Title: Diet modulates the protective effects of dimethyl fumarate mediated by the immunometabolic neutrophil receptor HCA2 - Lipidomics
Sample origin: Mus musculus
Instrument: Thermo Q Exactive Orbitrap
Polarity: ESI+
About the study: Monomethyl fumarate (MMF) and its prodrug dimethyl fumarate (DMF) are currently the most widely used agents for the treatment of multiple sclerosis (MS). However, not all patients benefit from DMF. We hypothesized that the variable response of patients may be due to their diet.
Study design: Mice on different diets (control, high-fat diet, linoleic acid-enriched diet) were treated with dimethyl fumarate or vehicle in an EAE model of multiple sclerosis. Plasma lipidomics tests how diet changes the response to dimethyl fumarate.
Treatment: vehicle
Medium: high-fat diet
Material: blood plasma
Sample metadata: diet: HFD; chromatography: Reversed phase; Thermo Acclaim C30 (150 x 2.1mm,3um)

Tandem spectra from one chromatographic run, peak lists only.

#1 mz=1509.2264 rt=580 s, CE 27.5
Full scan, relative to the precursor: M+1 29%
* 184.074   100
* 185.078   12
* 186.078   4
* 125.000   3

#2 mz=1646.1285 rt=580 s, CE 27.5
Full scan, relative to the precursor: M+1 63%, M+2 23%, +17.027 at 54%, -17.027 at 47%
* 184.074   100
* 185.077   12
* 125.000   4
* 186.079   3

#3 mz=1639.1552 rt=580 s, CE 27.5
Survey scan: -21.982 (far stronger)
* 184.074   100
* 647.501   18
* 648.508   15
* 771.495   8
* 146.982   7
* 1269.740   5
* 125.000   5
* 772.500   5
* 510.300   4
* 510.228   3
* 346.935   3
* 240.022   3
* 214.974   2
* 219.350   2
* 208.599   2
* 148.704   2

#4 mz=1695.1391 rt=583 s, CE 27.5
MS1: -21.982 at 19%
* 184.074   100
* 125.000   4
* 808.589   3

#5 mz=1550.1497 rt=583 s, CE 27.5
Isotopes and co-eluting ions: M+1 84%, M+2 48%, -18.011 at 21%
* 184.074   100
* 125.000   3

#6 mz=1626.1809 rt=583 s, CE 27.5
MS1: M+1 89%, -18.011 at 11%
* 184.074   100
* 124.999   2
* 1010.441   2
* 997.331   2
* 808.594   2

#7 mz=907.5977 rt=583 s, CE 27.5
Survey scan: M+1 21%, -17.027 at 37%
* 91.951   100
* 639.816   27
* 804.356   25
* 276.042   23
* 308.904   21

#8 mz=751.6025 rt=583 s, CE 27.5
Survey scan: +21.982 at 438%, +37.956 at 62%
* 184.074   100
* 91.954   3
* 86.097   3
* 91.948   2

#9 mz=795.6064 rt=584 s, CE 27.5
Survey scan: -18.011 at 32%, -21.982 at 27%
* 184.074   100
* 185.077   17
* 91.951   13
* 186.079   7
* 146.982   6
* 86.097   5
* 87.100   3
* 377.860   2

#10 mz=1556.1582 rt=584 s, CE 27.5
* 184.074   100
* 124.999   3
* 808.597   2
* 185.077   2

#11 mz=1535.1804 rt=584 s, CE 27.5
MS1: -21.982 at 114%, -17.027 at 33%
* 184.074   100
* 185.078   7
* 125.000   4
* 126.503   3
* 164.109   3
* 923.785   3
* 625.776   3
* 598.497   2
* 668.841   2

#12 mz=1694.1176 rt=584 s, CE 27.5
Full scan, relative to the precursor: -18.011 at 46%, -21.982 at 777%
* 184.074   100
* 623.509   41
* 146.982   28
* 747.501   27
* 624.510   25
* 601.521   12
* 161.571   7
* 176.362   6
* 146.635   5

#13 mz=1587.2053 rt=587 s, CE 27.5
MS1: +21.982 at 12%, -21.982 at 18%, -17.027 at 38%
* 184.074   100
* 125.000   3
* 753.618   2
* 198.090   2
* 834.609   2

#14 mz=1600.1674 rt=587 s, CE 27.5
* 184.074   100
* 185.077   5
* 125.000   3

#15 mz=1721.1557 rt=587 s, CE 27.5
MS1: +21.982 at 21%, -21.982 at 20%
* 184.074   100
* 834.607   4
* 125.000   3

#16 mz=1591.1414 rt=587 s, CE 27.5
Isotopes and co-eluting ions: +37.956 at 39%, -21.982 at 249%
* 184.074   100
* 185.077   6
* 1253.774   3
* 125.000   2
* 146.982   2
* 747.500   2
* 623.498   2

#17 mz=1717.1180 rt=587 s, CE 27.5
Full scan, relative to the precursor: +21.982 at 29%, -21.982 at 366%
* 647.502   100
* 771.491   39
* 146.982   23
* 830.575   17
* 184.074   14
* 646.552   13
* 625.521   9
* 341.387   6
* 274.060   6
* 231.141   5
* 127.357   3
* 140.084   3
* 127.119   3

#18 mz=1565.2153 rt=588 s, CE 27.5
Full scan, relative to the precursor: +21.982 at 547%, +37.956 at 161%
* 184.074   100
* 185.077   10
* 125.000   3
* 186.078   2
* 786.670   2

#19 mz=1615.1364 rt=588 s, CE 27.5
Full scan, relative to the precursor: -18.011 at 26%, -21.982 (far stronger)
* 184.074   100
* 647.500   17
* 146.982   16
* 623.504   14
* 648.506   12
* 624.508   8
* 771.501   7
* 772.509   6
* 748.504   5
* 806.572   5
* 831.572   4
* 198.089   4
* 747.495   4
* 673.523   4
* 807.577   4
* 849.024   4
* 830.573   3
* 1201.969   3
* 660.781   3
* 373.986   3
* 125.000   3
* 321.293   3

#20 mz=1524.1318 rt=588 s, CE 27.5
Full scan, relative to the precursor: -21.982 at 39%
* 184.074   100
* 1473.193   3
* 1250.839   3
* 173.360   3
* 192.396   3
* 984.588   3
* 293.236   3
* 139.735   2
* 213.490   2
* 132.571   2

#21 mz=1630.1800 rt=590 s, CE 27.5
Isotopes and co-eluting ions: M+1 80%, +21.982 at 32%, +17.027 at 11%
* 184.074   100
* 125.000   4
* 146.982   3
* 834.605   3
* 601.524   2

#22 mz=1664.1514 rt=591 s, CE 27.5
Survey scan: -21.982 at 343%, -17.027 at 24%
* 673.520   100
* 647.493   76
* 646.557   58
* 146.982   44
* 770.546   38
* 797.505   36
* 771.514   30
* 184.074   24
* 830.582   21
* 674.519   15
* 856.583   14
* 592.526   12
* 625.524   12
* 651.536   11
* 650.884   8
* 322.415   8
* 324.940   7
* 198.089   7
* 206.576   6
* 228.839   6
* 258.661   6
* 329.240   6

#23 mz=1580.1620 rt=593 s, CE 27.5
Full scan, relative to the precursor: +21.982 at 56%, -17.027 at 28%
* 184.074   100
* 125.000   3

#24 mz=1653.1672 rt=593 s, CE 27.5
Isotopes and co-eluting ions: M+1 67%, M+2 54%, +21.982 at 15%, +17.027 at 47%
* 184.074   100
* 673.520   85
* 635.496   67
* 146.982   55
* 636.508   39
* 674.523   38
* 759.501   29
* 646.559   28
* 760.497   26
* 797.508   22
* 856.587   22
* 819.573   21
* 818.576   18
* 1066.322   17
* 779.255   15
* 770.539   15
* 726.672   14
* 268.755   11
* 251.836   11
* 199.405   10
* 198.089   10
* 125.000   9

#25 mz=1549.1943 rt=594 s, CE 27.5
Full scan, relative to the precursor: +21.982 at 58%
* 184.074   100
* 1317.207   3
* 1120.821   3
* 617.553   3
* 407.639   2
* 203.343   2
* 232.582   2
* 199.388   2

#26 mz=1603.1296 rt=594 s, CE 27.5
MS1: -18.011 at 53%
* 184.074   100
* 635.503   18
* 146.982   16
* 623.507   12
* 636.510   9
* 759.497   6
* 624.508   5
* 806.574   5
* 198.090   5
* 747.495   4
* 819.578   3
* 646.554   3
* 647.492   3
* 1141.106   3
* 792.472   2
* 760.509   2
* 796.580   2
* 257.816   2
* 353.077   2
* 125.000   2
* 368.158   2

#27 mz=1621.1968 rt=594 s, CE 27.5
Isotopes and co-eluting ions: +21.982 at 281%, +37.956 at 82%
* 184.074   100
* 185.077   8
* 146.982   8
* 646.558   7
* 186.078   5
* 1277.973   4
* 691.642   3
* 367.127   3
* 134.198   3
* 205.080   3
* 164.141   2

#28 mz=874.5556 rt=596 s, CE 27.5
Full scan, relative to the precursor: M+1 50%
* 146.982   100
* 623.503   99
* 91.954   50
* 86.097   44
* 747.489   36
* 601.519   27
* 806.561   19
* 650.595   10
* 197.165   9
* 177.003   9
* 350.398   9
* 81.079   8
* 182.149   7

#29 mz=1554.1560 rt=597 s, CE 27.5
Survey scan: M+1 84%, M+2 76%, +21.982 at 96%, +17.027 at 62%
* 184.074   100
* 646.558   10
* 146.982   8
* 1156.718   8
* 635.496   7
* 285.371   5
* 211.118   5
* 201.624   5
* 119.041   4
* 167.503   4
* 121.341   3

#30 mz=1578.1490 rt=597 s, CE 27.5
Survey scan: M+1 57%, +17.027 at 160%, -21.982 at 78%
* 184.074   100
* 146.982   12
* 625.521   9
* 646.558   9
* 1085.857   8
* 582.745   7
* 258.654   5
* 182.196   5
* 153.714   4
* 145.269   4
* 125.000   4

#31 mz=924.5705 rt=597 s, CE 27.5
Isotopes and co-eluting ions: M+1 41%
* 673.520   100
* 91.953   37
* 146.982   37
* 797.503   26
* 86.097   24
* 651.538   12
* 754.345   11
* 856.584   10
* 287.066   9
* 531.071   9
* 126.894   8

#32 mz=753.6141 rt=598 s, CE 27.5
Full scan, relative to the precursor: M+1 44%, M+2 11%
* 184.074   100
* 86.097   3

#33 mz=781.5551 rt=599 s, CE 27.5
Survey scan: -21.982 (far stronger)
* 146.982   100
* 598.490   50
* 184.074   45
* 86.097   31
* 576.507   21
* 722.483   10
* 91.951   9
* 597.484   6
* 185.078   5
* 147.986   5
* 81.070   4
* 83.086   3
* 535.087   3
* 170.998   3
* 87.100   3
* 108.970   3
* 191.011   2
* 143.951   2
* 57.070   2
* 71.086   2

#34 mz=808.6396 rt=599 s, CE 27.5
* 184.074   100
* 86.097   4
* 185.077   4

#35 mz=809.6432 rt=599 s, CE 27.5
* 184.074   100
* 185.077   14
* 86.097   5

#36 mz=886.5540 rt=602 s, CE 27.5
* 184.074   100
* 86.097   8
* 635.503   8
* 283.020   5
* 146.982   4
* 759.487   2

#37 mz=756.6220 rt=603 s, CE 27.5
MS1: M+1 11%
* 184.074   100
* 185.077   18
* 186.079   13
* 146.982   6
* 91.953   5
* 86.097   4

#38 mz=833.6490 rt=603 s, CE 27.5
* 184.074   100
* 146.982   53
* 650.521   37
* 86.097   24
* 628.540   7
* 774.511   5
* 649.516   5
* 147.986   4
* 91.949   4
* 95.086   2
* 185.077   2

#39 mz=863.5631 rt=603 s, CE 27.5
* 184.074   100
* 185.077   25
* 91.949   20
* 186.078   17
* 86.097   7
* 91.955   7
* 146.982   7
* 612.508   4
* 175.158   3
* 142.970   3

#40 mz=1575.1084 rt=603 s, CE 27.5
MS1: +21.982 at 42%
* 184.074   100
* 146.982   9
* 1194.969   7
* 792.843   6
* 185.077   6
* 1045.742   6
* 445.846   5
* 225.740   5
* 235.791   4
* 204.892   4
* 153.222   4
* 168.972   3
* 118.132   3

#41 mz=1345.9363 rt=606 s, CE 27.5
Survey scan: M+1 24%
* 552.334   100
* 608.396   85
* 496.271   81
* 553.337   74
* 609.399   70
* 551.330   57
* 495.267   52
* 664.459   41
* 497.274   41
* 607.393   41
* 665.462   35
* 610.399   19
* 554.337   18
* 663.462   14
* 498.277   14
* 666.464   12
* 440.210   6
* 608.300   6
* 441.209   5
* 439.200   5
* 492.486   4
* 600.629   3

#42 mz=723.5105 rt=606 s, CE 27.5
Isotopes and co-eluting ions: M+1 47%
* 495.267   100
* 551.330   77
* 607.393   34
* 439.204   16
* 55.029   6
* 663.455   5
* 383.142   2

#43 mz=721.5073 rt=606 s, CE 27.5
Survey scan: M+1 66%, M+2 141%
* 59.061   100
* 184.074   25
* 91.952   8
* 185.077   7
* 186.078   6
* 442.492   3
* 262.267   3
* 185.836   3
* 530.283   3
* 666.018   3
* 128.044   3
* 633.849   2
* 70.961   2
* 204.219   2
* 134.832   2
* 203.016   2
* 169.212   2

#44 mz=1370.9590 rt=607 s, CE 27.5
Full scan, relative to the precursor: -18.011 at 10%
* 607.391   100
* 551.331   91
* 552.334   78
* 608.396   72
* 495.267   72
* 664.457   53
* 496.271   45
* 663.456   44
* 609.358   12
* 614.880   9
* 740.861   9
* 353.337   9
* 238.743   9
* 238.188   9
* 97.992   8

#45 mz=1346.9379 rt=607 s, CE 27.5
* 553.335   100
* 609.397   90
* 496.271   70
* 552.331   67
* 497.272   64
* 551.329   64
* 685.440   59
* 554.339   53
* 608.395   51
* 607.383   40
* 666.469   33
* 495.263   32
* 1339.571   30
* 673.502   29
* 985.060   27
* 664.465   25
* 190.153   23
* 209.031   22

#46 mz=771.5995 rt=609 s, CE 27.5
* 184.074   100
* 185.077   30
* 186.078   24
* 86.097   4
* 187.081   3
* 91.953   3

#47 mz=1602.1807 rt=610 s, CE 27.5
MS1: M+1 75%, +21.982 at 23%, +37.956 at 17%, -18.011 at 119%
* 184.074   100
* 146.982   16
* 731.501   12
* 649.517   10
* 650.523   9
* 732.508   9
* 607.510   6
* 757.514   6
* 198.089   5
* 647.507   4
* 773.516   4
* 651.521   3
* 832.579   3
* 790.575   3
* 608.508   3
* 758.517   3
* 774.523   3
* 747.508   3
* 833.601   3
* 791.589   3
* 955.311   2
* 970.671   2

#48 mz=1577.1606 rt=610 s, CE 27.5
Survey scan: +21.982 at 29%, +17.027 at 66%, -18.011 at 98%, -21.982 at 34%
* 184.074   100
* 146.982   6
* 185.077   5
* 732.506   4
* 125.000   3
* 790.578   3
* 731.497   3
* 623.501   2
* 961.869   2
* 633.517   2
* 612.503   2

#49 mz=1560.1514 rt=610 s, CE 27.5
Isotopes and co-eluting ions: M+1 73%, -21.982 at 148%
* 184.074   100
* 732.499   14
* 731.497   13
* 146.981   10
* 733.510   4
* 792.585   4
* 607.513   4
* 790.570   4
* 791.575   4
* 757.524   4
* 758.136   3
* 608.514   3
* 992.083   3
* 735.498   3
* 198.088   3
* 597.373   3
* 496.925   3
* 125.000   3
* 325.326   2

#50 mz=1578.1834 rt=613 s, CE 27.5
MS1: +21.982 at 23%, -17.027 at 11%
* 184.074   100
* 125.000   3
* 146.982   2
* 768.597   2

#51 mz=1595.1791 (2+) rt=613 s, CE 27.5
* 757.510   100
* 731.502   70
* 816.591   70
* 790.582   68
* 649.520   64
* 633.524   56
* 811.612   56
* 784.587   55
* 758.521   54
* 611.501   53
* 773.511   49
* 785.589   46
* 810.606   44
* 732.508   39
* 832.589   37
* 817.593   36
* 650.516   35
* 774.516   31
* 833.577   30
* 612.508   28
* 791.586   28
* 607.507   27

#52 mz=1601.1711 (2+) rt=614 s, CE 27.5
* 731.500   100
* 649.516   96
* 757.518   62
* 832.586   60
* 650.520   55
* 833.589   49
* 773.507   47
* 732.508   45
* 790.582   43
* 791.577   40
* 758.521   38
* 607.509   38
* 774.518   35
* 816.591   33
* 623.505   31
* 633.521   23
* 624.508   20
* 747.496   19
* 817.591   18
* 807.573   17
* 806.564   16
* 608.507   14

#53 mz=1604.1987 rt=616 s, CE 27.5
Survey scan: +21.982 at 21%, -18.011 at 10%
* 184.074   100
* 146.982   4
* 649.518   3
* 125.000   3
* 198.090   2

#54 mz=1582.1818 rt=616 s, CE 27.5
* 184.074   100
* 649.518   4
* 125.000   3
* 185.077   3
* 146.982   3
* 772.583   2
* 810.616   2

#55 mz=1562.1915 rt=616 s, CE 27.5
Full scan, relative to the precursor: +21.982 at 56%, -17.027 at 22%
* 184.074   100
* 731.498   3
* 125.000   3
* 794.599   2
* 198.089   2

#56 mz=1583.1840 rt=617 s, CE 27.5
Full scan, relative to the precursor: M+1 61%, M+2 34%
* 184.074   100
* 185.078   5
* 146.982   5
* 125.000   3
* 731.505   2
* 649.516   2

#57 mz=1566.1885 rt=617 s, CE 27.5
* 184.074   100
* 125.000   3
* 185.077   3
* 146.982   2
* 184.098   2

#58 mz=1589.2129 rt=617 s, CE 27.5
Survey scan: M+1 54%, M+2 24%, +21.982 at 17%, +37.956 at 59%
* 184.074   100
* 185.077   5
* 146.982   4
* 795.610   4
* 758.527   3
* 198.089   3
* 731.506   2
* 125.000   2

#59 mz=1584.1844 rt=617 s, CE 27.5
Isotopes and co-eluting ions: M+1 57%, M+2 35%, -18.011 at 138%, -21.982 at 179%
* 184.074   100
* 185.078   10
* 731.508   8
* 146.982   6
* 757.516   5
* 125.000   4
* 198.090   4
* 633.527   3
* 649.524   3
* 673.523   3
* 832.585   3
* 611.508   2
* 607.504   2
* 536.641   2
* 511.006   2
* 563.223   2

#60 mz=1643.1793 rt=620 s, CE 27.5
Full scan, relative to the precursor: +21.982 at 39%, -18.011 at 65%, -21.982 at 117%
* 184.074   100
* 673.520   11
* 674.522   7
* 146.982   6
* 649.521   5
* 185.077   5
* 675.531   5
* 125.000   3
* 624.502   3
* 650.524   3
* 697.863   2
* 367.002   2

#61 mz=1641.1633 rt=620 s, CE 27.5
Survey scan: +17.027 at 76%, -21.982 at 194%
* 184.074   100
* 673.518   88
* 146.982   47
* 797.506   42
* 674.522   42
* 623.504   20
* 798.518   16
* 856.589   15
* 857.589   14
* 624.515   11
* 198.089   10
* 1296.841   9
* 853.164   8
* 543.091   8
* 734.654   8
* 823.831   8
* 513.247   7
* 439.339   7
* 368.566   7
* 299.347   5
* 189.759   5
* 118.695   4

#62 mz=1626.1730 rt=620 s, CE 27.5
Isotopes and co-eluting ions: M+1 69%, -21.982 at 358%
* 184.074   100
* 673.515   48
* 146.982   35
* 674.524   26
* 731.507   24
* 732.507   22
* 798.518   16
* 649.519   14
* 675.541   14
* 797.508   13
* 1243.480   12
* 757.519   12
* 530.294   11
* 816.593   11
* 856.575   10
* 408.530   9
* 543.373   9
* 517.797   9
* 198.090   9
* 156.369   7
* 172.648   6
* 201.263   6

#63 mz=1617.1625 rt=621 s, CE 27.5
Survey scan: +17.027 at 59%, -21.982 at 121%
* 184.074   100
* 673.524   13
* 146.982   11
* 185.077   7
* 797.512   5
* 1264.264   5
* 763.133   4
* 198.089   4
* 1127.150   4
* 1401.787   4
* 1292.211   4
* 675.531   4
* 278.495   4
* 904.702   4
* 856.581   4
* 651.376   4
* 256.782   3
* 192.759   3
* 178.872   2
* 145.555   2
* 125.001   2
